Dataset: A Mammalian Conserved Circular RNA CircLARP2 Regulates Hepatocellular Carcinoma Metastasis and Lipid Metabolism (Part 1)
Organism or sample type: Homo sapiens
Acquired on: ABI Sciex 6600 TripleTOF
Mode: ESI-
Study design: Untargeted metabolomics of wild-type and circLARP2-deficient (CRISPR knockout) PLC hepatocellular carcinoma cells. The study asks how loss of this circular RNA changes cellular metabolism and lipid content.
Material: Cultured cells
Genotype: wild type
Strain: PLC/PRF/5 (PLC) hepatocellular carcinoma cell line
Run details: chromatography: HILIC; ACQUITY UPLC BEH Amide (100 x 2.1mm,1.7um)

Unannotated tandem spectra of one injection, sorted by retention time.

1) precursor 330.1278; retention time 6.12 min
61.9876, 200
78.9592, 599
87.0593, 400
104.0368, 999
131.0461, 400
136.0537, 400
171.0024, 599
175.0725, 400
203.0928, 400
203.1088, 799

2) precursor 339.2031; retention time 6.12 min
59.0139, 300
74.0221, 300
104.0382, 150
114.0589, 300
118.0536, 999
185.0936, 150
203.1008, 300
224.1304, 150
224.1451, 599
231.0663, 150

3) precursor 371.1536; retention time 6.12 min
74.0269, 500
78.9530, 500
87.0068, 500
118.0505, 500
127.0492, 500
131.0477, 500
145.0583, 500
154.0582, 500
185.0936, 500
203.1068, 999

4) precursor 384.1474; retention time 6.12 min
59.0107, 333
96.9664, 333
100.0330, 333
101.0234, 333
114.0544, 333
119.0327, 999
163.0598, 333

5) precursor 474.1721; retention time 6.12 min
104.0354, 666
171.0833, 999
211.0653, 333
294.8941, 333
315.1196, 333
330.0693, 333
342.1429, 333
392.1603, 999
402.1937, 666
426.2390, 666

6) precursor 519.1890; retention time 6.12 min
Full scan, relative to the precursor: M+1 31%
164.0356, 83
171.0796, 528
197.0923, 83
294.0960, 83
294.1104, 165
348.1023, 83
372.1727, 83
392.1659, 999
393.1543, 83
414.1420, 165

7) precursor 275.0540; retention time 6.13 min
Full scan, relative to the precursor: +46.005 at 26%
74.0269, 279
78.9617, 999
89.0290, 93
96.9637, 93
118.0566, 186
134.0452, 93
152.9945, 279
171.0098, 279
183.0081, 371
201.0275, 186

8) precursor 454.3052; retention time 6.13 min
74.0281, 333
78.9517, 333
78.9605, 333
96.9747, 333
104.0382, 999
118.0582, 666
152.9927, 333
171.0006, 333
183.0062, 333
245.0682, 333

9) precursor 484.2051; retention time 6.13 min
104.0339, 333
130.0859, 333
134.0420, 333
135.0280, 666
135.0378, 333
145.0651, 666
321.0413, 999
369.2185, 666
441.2067, 666
454.2049, 666

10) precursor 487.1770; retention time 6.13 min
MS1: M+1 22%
71.0164, 77
89.0251, 231
104.0368, 735
113.0288, 157
119.0342, 376
127.0492, 77
145.0617, 999
161.0457, 195
179.0569, 646
263.0819, 144

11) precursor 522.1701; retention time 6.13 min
104.0368, 400
113.0273, 599
118.0490, 400
119.0358, 599
145.0617, 799
161.0475, 400
179.0569, 799
180.0340, 400
299.0688, 999
440.0888, 400

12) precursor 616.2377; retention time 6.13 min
128.0331, 333
175.0743, 666
299.0712, 333
330.0030, 333
392.1548, 333
395.2048, 333
418.1636, 666
418.1809, 666
572.2647, 666
572.2883, 999

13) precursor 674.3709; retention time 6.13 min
175.0781, 125
201.0654, 62
352.1302, 62
515.0384, 62
556.2902, 62
600.3251, 125
616.2979, 125
630.3477, 249
644.3525, 187
674.3774, 999

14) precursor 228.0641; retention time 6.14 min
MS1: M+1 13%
59.0128, 36
62.9627, 36
75.9421, 36
78.9605, 999
79.9587, 107
139.0862, 36
148.0265, 179
153.0014, 107
154.0269, 143
228.0666, 71

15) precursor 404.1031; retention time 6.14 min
59.0128, 51
61.9876, 999
89.0264, 76
100.0442, 76
183.0766, 76
287.0923, 51
299.0639, 76
321.0514, 102
322.0568, 51

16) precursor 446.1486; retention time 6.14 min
61.9876, 101
71.0117, 81
74.0281, 134
89.0224, 201
104.0340, 999
113.0273, 567
119.0373, 81
161.0386, 81
179.0512, 101
226.1206, 127

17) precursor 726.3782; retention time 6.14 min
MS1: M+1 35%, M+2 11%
113.0244, 44
118.0536, 44
221.0654, 22
419.0664, 22
487.1724, 44
517.1868, 44
664.3583, 22
696.3710, 44
726.3698, 999

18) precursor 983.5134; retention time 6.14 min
726.3812, 43
726.3964, 26
727.1123, 9
727.1729, 9
727.3661, 9
921.1179, 9
922.0350, 9
980.3942, 9
980.4206, 17
983.5073, 999

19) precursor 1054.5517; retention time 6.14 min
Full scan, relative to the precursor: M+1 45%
1054.5469, 999

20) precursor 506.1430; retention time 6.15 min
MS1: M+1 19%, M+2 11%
59.0128, 43
61.9887, 999
89.0224, 58
113.0243, 334
143.0379, 43
161.0421, 58
164.0356, 455

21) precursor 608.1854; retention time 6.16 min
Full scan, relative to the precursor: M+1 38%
87.0068, 111
89.0224, 166
113.0288, 999
118.0490, 111
131.0332, 277
149.0454, 360
161.0403, 512
164.0392, 350
165.0413, 166
281.0862, 166

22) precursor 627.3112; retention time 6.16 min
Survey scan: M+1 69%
113.0243, 98
119.0312, 49
131.0380, 49
164.0356, 98
281.0838, 98
482.2537, 98
597.2959, 147
609.2751, 98
609.2994, 98
627.3069, 999

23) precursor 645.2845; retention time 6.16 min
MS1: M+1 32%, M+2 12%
175.0781, 33
366.1389, 33
456.2076, 33
583.2380, 66
583.2617, 66
597.2547, 66
601.2344, 132
615.2693, 66
627.2858, 132
645.2767, 999

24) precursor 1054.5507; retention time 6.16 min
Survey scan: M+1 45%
1054.5559, 999

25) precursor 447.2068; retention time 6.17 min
96.0086, 494
104.0397, 278
129.1038, 155
179.0437, 920
226.1185, 999
299.0858, 447
309.1542, 987
327.1630, 353
429.1916, 151
447.2008, 326

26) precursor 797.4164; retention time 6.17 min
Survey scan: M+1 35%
226.1206, 11
767.4055, 5
794.8910, 5
797.4086, 999

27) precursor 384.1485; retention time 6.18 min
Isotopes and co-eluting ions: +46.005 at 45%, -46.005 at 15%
59.0106, 250
83.0129, 250
89.0211, 250
100.0386, 250
101.0220, 500
119.0357, 999
127.0492, 250
128.0299, 250
172.1048, 250
197.0213, 500

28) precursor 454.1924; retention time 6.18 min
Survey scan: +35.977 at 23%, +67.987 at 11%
96.0086, 999
113.0288, 161
140.0423, 161
152.9979, 241
197.0292, 402
210.0804, 161
211.1081, 321
212.0626, 161
242.0791, 241
454.1989, 402

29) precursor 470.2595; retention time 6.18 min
114.0574, 539
115.0440, 270
145.0617, 935
155.0854, 270
281.1922, 270
325.1987, 270
354.2375, 270
396.2558, 270
440.2539, 405
470.2608, 999

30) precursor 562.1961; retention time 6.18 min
71.0105, 128
85.0286, 255
89.0197, 128
104.0382, 255
113.0228, 735
118.0551, 510
131.0364, 510
149.0488, 510
161.0457, 999
341.1896, 255

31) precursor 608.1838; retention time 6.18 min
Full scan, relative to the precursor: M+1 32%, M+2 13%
85.0260, 190
89.0211, 190
101.0220, 190
113.0258, 759
118.0566, 380
131.0364, 570
149.0506, 380
161.0439, 999
164.0373, 570
281.0838, 380

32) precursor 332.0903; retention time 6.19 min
59.0128, 65
78.9617, 197
127.0507, 65
128.0362, 39
145.0616, 65
152.9909, 258
168.0423, 686
171.0023, 52
242.0812, 999

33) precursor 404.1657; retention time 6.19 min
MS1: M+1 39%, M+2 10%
59.0193, 219
61.9820, 73
89.0224, 292
100.0386, 219
104.0382, 146
119.0357, 146
131.0428, 219
148.0572, 146
183.0822, 999
404.1600, 146

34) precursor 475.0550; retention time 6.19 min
100.0329, 250
142.0514, 250
152.9926, 999
166.0609, 250
183.0727, 500
183.0841, 250
197.0232, 250
201.0991, 250
218.0028, 250
299.0686, 749

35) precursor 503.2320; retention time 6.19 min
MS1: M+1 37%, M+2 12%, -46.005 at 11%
89.0263, 400
100.0371, 400
113.0273, 799
114.0559, 999
119.0326, 599
131.0412, 400
151.0609, 400
169.0657, 799
195.0460, 799
503.2375, 994

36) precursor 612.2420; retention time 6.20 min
142.0514, 333
355.2324, 333
380.9743, 333
503.2155, 666
503.2438, 333
612.2508, 999

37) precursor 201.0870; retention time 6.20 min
41.9980, 500
58.0292, 250
59.0074, 250
59.0171, 500
68.0487, 250
74.0281, 999
78.9592, 749
86.0696, 500
104.0382, 500
171.0740, 500

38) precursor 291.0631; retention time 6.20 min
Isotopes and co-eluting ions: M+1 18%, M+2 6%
62.9894, 385
74.0245, 608
100.0428, 123
104.0368, 999
118.0520, 34
128.0330, 51
130.0522, 34
145.0633, 34
149.0145, 34
164.0355, 275

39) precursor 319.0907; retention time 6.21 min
59.0171, 99
61.9909, 194
78.9592, 359
125.0001, 39
152.9979, 252
168.0441, 755
171.0079, 119
172.0108, 39
242.0812, 999

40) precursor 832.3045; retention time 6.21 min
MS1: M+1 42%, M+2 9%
152.9944, 999
171.0005, 247
185.0132, 148
197.0212, 99
242.0790, 99
316.1255, 148
317.1106, 99
318.0922, 198
428.1149, 247
442.1131, 148

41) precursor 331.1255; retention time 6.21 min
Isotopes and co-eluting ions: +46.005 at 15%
72.9968, 36
74.0233, 999
78.9592, 220
96.9706, 36
104.0325, 97
118.0520, 249
152.9962, 89
168.0460, 222
171.0042, 174
242.0769, 295

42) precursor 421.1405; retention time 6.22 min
62.9906, 194
100.0414, 101
141.0134, 47
164.0373, 999
165.0376, 47
242.0791, 88

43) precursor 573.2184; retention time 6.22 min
59.0128, 57
164.0427, 81
242.0791, 999
316.1181, 156

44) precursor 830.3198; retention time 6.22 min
171.0042, 81
242.0769, 563
316.1131, 999
428.1005, 193
442.1132, 35
450.0787, 59

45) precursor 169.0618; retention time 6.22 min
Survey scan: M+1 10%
42.0026, 999
68.0498, 500

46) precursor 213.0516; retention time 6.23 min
40.0212, 89
41.9935, 45
56.0491, 89
58.0271, 45
68.0510, 89
74.0221, 45
78.9605, 999
96.9678, 45
138.9817, 89
152.9944, 134

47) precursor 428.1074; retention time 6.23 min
78.9605, 373
131.0492, 41
171.0061, 999

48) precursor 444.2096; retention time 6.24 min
59.0160, 41
113.0317, 41
116.0741, 264
145.1005, 257
185.0266, 62
187.1081, 999
196.0717, 62
213.0868, 103
242.0790, 62
313.1469, 103

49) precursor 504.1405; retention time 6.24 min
74.0281, 57
151.0522, 239
169.0620, 424
183.0422, 999
187.1100, 406
195.0381, 476
201.0473, 144
213.0478, 144
229.0265, 86
247.0362, 262

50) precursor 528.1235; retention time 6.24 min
78.9604, 377
96.9650, 189
123.0581, 94
169.0620, 283
183.0346, 189
210.9957, 189
247.0451, 189
261.0322, 595
271.0126, 283
346.0549, 999

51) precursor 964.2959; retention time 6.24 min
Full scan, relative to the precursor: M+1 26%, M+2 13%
134.0500, 257
304.0315, 257
346.0549, 192
450.0963, 321
571.1287, 999
707.1501, 191
707.1801, 840
893.1901, 192
893.2404, 192
964.3044, 393

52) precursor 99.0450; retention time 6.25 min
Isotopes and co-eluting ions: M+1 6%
59.0149, 999

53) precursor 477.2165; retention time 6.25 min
89.0250, 999
101.0219, 333
119.0311, 333
212.1341, 333
213.1114, 333
213.1401, 333
225.0314, 666
256.1246, 999
269.0223, 666
477.2151, 666

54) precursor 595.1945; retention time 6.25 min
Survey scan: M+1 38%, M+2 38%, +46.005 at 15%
171.0023, 666
185.0151, 333
242.0637, 333
252.9994, 666
256.1291, 333
267.0095, 333
267.0232, 666
272.9522, 333
283.0446, 333
364.9995, 999

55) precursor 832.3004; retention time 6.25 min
171.0078, 999
185.0227, 126
242.0724, 84
256.0909, 84
316.1079, 84
318.0946, 126
365.0021, 84
428.1090, 286
442.1129, 274
442.1454, 126

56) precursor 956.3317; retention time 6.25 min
171.0005, 208
185.0246, 520
197.0211, 104
318.0821, 104
428.0857, 104
428.1206, 208
429.1068, 104
442.1248, 999
442.1543, 104
764.0842, 104

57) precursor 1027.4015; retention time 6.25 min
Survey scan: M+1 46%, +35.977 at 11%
185.0170, 243
428.1061, 243
442.1248, 999
499.1730, 243
685.1916, 162
770.2723, 162
942.2743, 162
942.3174, 162
956.3185, 162
956.3359, 162

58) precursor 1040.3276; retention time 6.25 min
185.0208, 177
428.0945, 177
442.0982, 177
442.1218, 708
526.1080, 708
526.1274, 531
783.2269, 999
980.2350, 354
980.2789, 531
1040.3212, 881

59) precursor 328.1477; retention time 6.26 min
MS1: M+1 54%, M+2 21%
74.0281, 103
78.9579, 999
118.0489, 69
143.1202, 69
145.0988, 306
152.9978, 171
168.0441, 198
171.0134, 69
171.0777, 103
187.1100, 263

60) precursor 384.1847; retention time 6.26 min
74.0269, 311
100.0400, 211
119.0326, 211
134.0452, 598
135.0524, 241
142.0497, 169
152.9961, 211
172.1029, 650
184.1065, 999
384.1872, 642
